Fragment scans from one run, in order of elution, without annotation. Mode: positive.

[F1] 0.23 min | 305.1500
```
106.951:168
122.925:1000
169.986:265
191.077:69
236.906:74
237.069:142
```

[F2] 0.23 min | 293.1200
```
122.925:1000
124.923:901
208.884:83
208.973:48
249.040:125
```

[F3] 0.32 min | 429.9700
```
130.050:123
140.017:94
169.986:130
177.033:98
177.075:87
185.166:75
197.952:235
300.051:145
304.956:1000
322.966:372
```

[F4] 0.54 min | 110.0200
```
69.934:101
72.937:66
77.999:181
87.004:1000
88.005:85
96.009:80
```

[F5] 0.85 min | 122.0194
```
62.929:30
72.937:78
78.997:57
84.960:34
90.948:28
97.008:230
99.003:34
104.009:35
116.966:28
122.019:1000
```

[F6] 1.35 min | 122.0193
```
60.987:30
72.938:103
78.997:50
84.960:32
90.948:39
97.008:202
99.003:42
104.009:34
116.966:34
122.019:1000
```

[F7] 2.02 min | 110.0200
```
69.934:169
72.937:52
77.999:180
87.004:1000
88.004:45
96.009:139
```

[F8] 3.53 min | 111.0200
```
69.934:325
70.942:394
70.958:499
87.004:786
88.004:1000
88.953:181
88.969:130
89.002:178
97.010:374
98.007:60
```

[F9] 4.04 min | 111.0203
```
69.934:215
70.942:222
70.958:326
87.004:321
88.004:1000
88.953:66
88.969:147
89.002:130
97.010:436
98.007:94
```

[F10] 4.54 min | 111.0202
```
69.934:223
70.942:207
70.958:412
77.999:75
87.004:395
88.004:1000
88.953:86
88.969:123
89.002:128
97.010:470
```

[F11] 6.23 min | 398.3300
```
60.081:106
85.029:1000
115.964:42
398.327:333
```

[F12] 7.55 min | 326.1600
```
116.972:294
174.990:151
189.006:67
220.869:62
233.900:564
238.880:283
243.884:264
261.895:1000
262.895:84
279.906:146
```

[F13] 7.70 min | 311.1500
```
131.000:232
143.000:157
157.016:201
170.996:147
174.990:517
185.011:455
189.006:1000
195.068:141
199.026:323
203.021:521
```

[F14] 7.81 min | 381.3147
```
95.086:112
129.048:104
145.043:124
157.101:110
209.133:138
227.143:126
251.179:106
323.274:272
363.305:336
381.318:1000
```

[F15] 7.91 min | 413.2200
```
131.000:388
157.016:261
166.986:295
181.053:314
203.022:288
231.017:358
245.032:1000
259.048:661
273.064:320
413.220:743
```

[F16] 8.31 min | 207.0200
```
115.964:1000
116.972:45
133.975:294
165.991:54
184.001:107
```

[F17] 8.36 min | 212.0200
```
119.957:712
121.957:215
128.951:242
130.933:105
137.968:203
143.000:269
146.962:88
148.943:253
170.995:118
189.006:1000
```

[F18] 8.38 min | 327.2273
```
69.087:44
118.967:80
235.896:218
236.784:55
240.875:94
262.897:111
263.890:363
285.298:78
327.227:1000
```

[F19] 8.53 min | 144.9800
```
62.929:198
103.956:110
121.966:1000
```

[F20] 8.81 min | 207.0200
```
115.964:1000
116.972:42
133.975:279
165.991:73
184.002:114
```

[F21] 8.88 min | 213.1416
```
88.076:75
121.957:259
129.048:143
130.933:160
131.930:569
145.043:187
148.944:226
149.941:1000
167.951:68
213.143:398
```

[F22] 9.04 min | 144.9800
```
62.929:190
103.956:104
121.966:1000
```

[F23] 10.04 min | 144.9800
```
62.930:167
103.956:108
121.966:1000
```

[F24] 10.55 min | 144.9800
```
62.930:218
103.956:103
121.966:1000
```

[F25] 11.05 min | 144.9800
```
62.930:193
103.956:117
121.966:1000
```

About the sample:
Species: Mus musculus
Mass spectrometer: Q Exactive
Study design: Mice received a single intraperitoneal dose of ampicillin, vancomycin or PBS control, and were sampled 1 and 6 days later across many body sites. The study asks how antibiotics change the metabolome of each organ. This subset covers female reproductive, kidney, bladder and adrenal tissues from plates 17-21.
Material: bladder
Sex: female
Extract: methanol-water (1:1)
Method: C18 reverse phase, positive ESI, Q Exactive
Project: ABX 3D Mouse Plates 17-21
